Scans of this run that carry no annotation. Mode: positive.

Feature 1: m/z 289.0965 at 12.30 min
<peaks>
289.098 : 100
116.048 : 31
89.035 : 8
162.056 : 7
275.052 : 6
287.161 : 4
117.047 : 4
91.040 : 4
115.046 : 4
105.027 : 3
272.101 : 3
168.079 : 3
144.045 : 3
129.077 : 2
</peaks>

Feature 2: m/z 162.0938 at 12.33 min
<peaks>
105.064 : 100
120.034 : 16
103.041 : 11
103.143 : 6
</peaks>

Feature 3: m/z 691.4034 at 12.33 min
<peaks>
691.397 : 100
401.245 : 21
347.141 : 9
289.113 : 7
689.426 : 7
102.090 : 7
318.127 : 6
363.163 : 6
311.126 : 6
284.142 : 6
322.181 : 6
375.167 : 6
403.166 : 6
688.369 : 6
</peaks>

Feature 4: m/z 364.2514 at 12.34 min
<peaks>
364.248 : 100
347.229 : 29
96.038 : 22
348.240 : 7
344.171 : 5
319.242 : 4
326.174 : 4
291.248 : 3
349.238 : 3
287.127 : 3
362.154 : 3
323.112 : 3
308.162 : 2
272.097 : 2
</peaks>

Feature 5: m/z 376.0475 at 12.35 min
<peaks>
376.043 : 100
374.209 : 69
311.098 : 58
111.974 : 54
319.014 : 53
359.231 : 50
107.045 : 44
118.069 : 44
360.051 : 44
347.166 : 43
258.104 : 40
129.992 : 40
360.163 : 38
332.053 : 37
</peaks>

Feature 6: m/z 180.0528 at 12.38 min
<peaks>
91.052 : 100
109.008 : 53
116.044 : 40
110.013 : 34
107.066 : 34
136.024 : 32
118.069 : 28
119.066 : 24
105.057 : 22
164.016 : 22
162.066 : 20
150.018 : 19
124.028 : 19
98.010 : 18
</peaks>

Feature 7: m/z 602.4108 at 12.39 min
<peaks>
398.347 : 100
399.346 : 37
98.089 : 26
401.241 : 20
102.085 : 17
301.193 : 15
600.219 : 15
542.369 : 13
599.215 : 12
402.230 : 12
138.089 : 10
301.119 : 10
350.131 : 10
293.074 : 10
</peaks>

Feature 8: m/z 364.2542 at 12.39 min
<peaks>
347.231 : 100
96.041 : 54
319.237 : 15
302.111 : 11
346.221 : 11
362.126 : 10
348.231 : 10
258.115 : 9
319.107 : 9
345.136 : 8
304.062 : 7
105.069 : 7
95.076 : 6
328.102 : 6
</peaks>

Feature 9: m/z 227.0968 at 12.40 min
<peaks>
140.049 : 100
128.050 : 88
130.061 : 83
129.045 : 70
155.068 : 58
103.045 : 57
115.051 : 51
154.072 : 45
127.052 : 43
141.047 : 34
146.057 : 33
153.062 : 25
116.057 : 20
119.087 : 20
</peaks>

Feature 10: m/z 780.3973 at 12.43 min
<peaks>
780.392 : 100
589.331 : 11
607.336 : 6
590.336 : 6
307.207 : 4
433.204 : 3
407.224 : 3
606.327 : 3
507.307 : 2
450.249 : 2
451.225 : 2
408.228 : 2
422.244 : 2
380.185 : 2
</peaks>

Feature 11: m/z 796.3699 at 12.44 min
<peaks>
796.365 : 100
606.319 : 13
605.301 : 6
495.235 : 6
382.149 : 6
294.057 : 6
600.332 : 5
479.081 : 5
623.298 : 5
295.103 : 5
544.467 : 5
407.164 : 5
624.302 : 5
523.251 : 5
</peaks>

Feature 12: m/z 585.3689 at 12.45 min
<peaks>
289.105 : 100
411.292 : 71
294.091 : 69
583.271 : 68
314.144 : 61
273.142 : 60
361.076 : 52
413.152 : 51
298.090 : 50
501.280 : 50
516.183 : 50
365.087 : 48
404.253 : 47
260.125 : 46
</peaks>

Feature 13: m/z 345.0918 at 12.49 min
<peaks>
329.152 : 100
301.102 : 79
343.174 : 78
312.137 : 74
326.153 : 72
266.142 : 71
327.079 : 71
130.057 : 68
105.068 : 66
300.130 : 63
285.123 : 60
328.222 : 59
254.075 : 55
91.047 : 54
</peaks>

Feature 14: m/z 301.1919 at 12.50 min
<peaks>
107.089 : 100
91.049 : 84
105.062 : 83
95.079 : 50
283.099 : 48
287.080 : 36
103.049 : 31
282.113 : 25
100.073 : 23
284.162 : 19
286.121 : 19
106.080 : 19
269.014 : 19
138.091 : 18
</peaks>

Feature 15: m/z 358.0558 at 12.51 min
<peaks>
301.032 : 100
281.095 : 93
310.093 : 82
122.069 : 51
309.086 : 47
255.022 : 46
314.080 : 46
311.130 : 34
342.170 : 32
266.096 : 32
105.044 : 30
130.056 : 30
284.020 : 30
267.081 : 28
</peaks>

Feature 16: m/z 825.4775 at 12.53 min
<peaks>
825.472 : 100
425.240 : 22
401.245 : 21
426.243 : 18
283.129 : 16
626.345 : 12
483.248 : 11
625.336 : 10
100.038 : 9
602.354 : 8
102.089 : 8
601.369 : 7
500.172 : 6
112.033 : 6
</peaks>

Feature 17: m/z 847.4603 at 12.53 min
<peaks>
623.331 : 100
624.355 : 93
847.460 : 44
625.347 : 28
606.335 : 20
523.338 : 13
459.718 : 13
486.168 : 12
384.165 : 12
468.166 : 12
459.191 : 11
501.272 : 11
457.142 : 11
625.626 : 11
</peaks>

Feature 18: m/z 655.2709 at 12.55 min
<peaks>
488.173 : 100
518.185 : 92
323.094 : 53
490.179 : 42
489.182 : 40
321.073 : 38
394.125 : 37
324.095 : 28
519.187 : 28
460.176 : 21
291.079 : 21
282.099 : 15
301.139 : 13
653.365 : 13
</peaks>

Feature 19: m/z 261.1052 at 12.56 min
<peaks>
259.136 : 100
261.102 : 100
103.040 : 79
91.057 : 66
132.044 : 56
99.022 : 55
105.062 : 44
128.069 : 38
98.054 : 38
93.079 : 37
104.054 : 37
186.086 : 37
121.107 : 35
130.061 : 35
</peaks>

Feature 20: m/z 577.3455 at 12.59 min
<peaks>
559.332 : 100
577.344 : 69
560.332 : 43
110.068 : 22
123.078 : 18
281.100 : 16
122.070 : 16
124.085 : 14
277.208 : 14
283.116 : 13
561.321 : 10
282.115 : 8
575.214 : 6
298.098 : 4
</peaks>

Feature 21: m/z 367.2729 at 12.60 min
<peaks>
322.112 : 100
321.107 : 78
365.136 : 63
262.109 : 57
263.101 : 49
287.097 : 49
304.079 : 42
279.145 : 40
289.172 : 40
109.074 : 37
309.081 : 36
327.041 : 36
333.226 : 34
350.158 : 33
</peaks>

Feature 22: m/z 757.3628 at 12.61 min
<peaks>
757.355 : 100
401.236 : 18
556.273 : 14
356.168 : 7
130.066 : 6
605.303 : 5
357.166 : 5
557.275 : 4
402.233 : 3
383.328 : 3
283.135 : 3
366.141 : 3
607.313 : 3
144.045 : 3
</peaks>

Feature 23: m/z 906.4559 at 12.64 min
<peaks>
876.448 : 100
844.401 : 67
875.414 : 56
400.203 : 53
843.370 : 52
401.230 : 44
546.195 : 43
600.335 : 41
100.037 : 40
130.059 : 40
392.153 : 39
311.089 : 37
443.144 : 37
477.300 : 37
</peaks>

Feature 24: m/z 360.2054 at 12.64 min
<peaks>
91.047 : 100
319.162 : 79
102.089 : 71
298.148 : 44
105.028 : 36
358.132 : 30
283.117 : 24
345.066 : 22
267.117 : 21
295.102 : 20
116.038 : 18
299.124 : 18
92.052 : 16
118.059 : 16
</peaks>

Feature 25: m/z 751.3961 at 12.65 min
<peaks>
399.221 : 100
553.284 : 94
394.309 : 82
319.169 : 76
517.267 : 54
554.292 : 47
400.231 : 41
495.446 : 40
751.398 : 33
401.233 : 31
395.308 : 29
430.111 : 27
100.040 : 26
470.140 : 26
</peaks>

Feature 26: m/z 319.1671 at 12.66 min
<peaks>
91.049 : 100
110.063 : 47
317.192 : 47
303.076 : 44
300.189 : 43
118.061 : 34
102.123 : 33
284.199 : 27
109.038 : 25
289.182 : 25
316.987 : 25
106.068 : 24
105.065 : 23
135.093 : 23
</peaks>

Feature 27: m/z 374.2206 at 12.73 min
<peaks>
96.039 : 100
138.057 : 64
126.056 : 42
139.056 : 41
313.078 : 39
98.057 : 37
144.067 : 32
372.173 : 32
355.214 : 31
326.119 : 27
356.241 : 27
286.116 : 27
109.031 : 25
300.137 : 23
</peaks>

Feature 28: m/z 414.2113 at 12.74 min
<peaks>
414.207 : 100
412.310 : 83
98.089 : 36
300.087 : 24
412.164 : 20
396.147 : 14
144.046 : 12
286.157 : 10
287.105 : 10
284.084 : 10
396.300 : 10
399.141 : 9
397.135 : 9
302.134 : 9
</peaks>

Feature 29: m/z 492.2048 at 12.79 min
<peaks>
358.120 : 100
492.204 : 98
137.053 : 87
359.128 : 70
311.122 : 45
462.188 : 45
325.100 : 39
355.111 : 38
340.153 : 36
121.058 : 36
490.182 : 30
279.094 : 21
300.119 : 21
312.109 : 20
</peaks>

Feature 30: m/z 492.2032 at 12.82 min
<peaks>
492.202 : 100
137.059 : 80
359.118 : 51
311.125 : 33
312.126 : 32
337.113 : 32
358.121 : 29
314.091 : 25
490.230 : 25
462.191 : 20
285.136 : 19
340.152 : 18
325.088 : 17
121.058 : 17
</peaks>

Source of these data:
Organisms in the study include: Salinispora, Pseudomonas stutzeri, Pseudomonas plecoglossicida, Bacillus velezensis
Acquired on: micrOTOF-Q II
Preparation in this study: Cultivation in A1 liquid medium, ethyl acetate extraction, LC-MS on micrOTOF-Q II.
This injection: extract: ethyl acetate; medium: A1 liquid medium; material: culture extract
Data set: Dataset Creation from GNPS Molcular Networking - LOTE03
Repository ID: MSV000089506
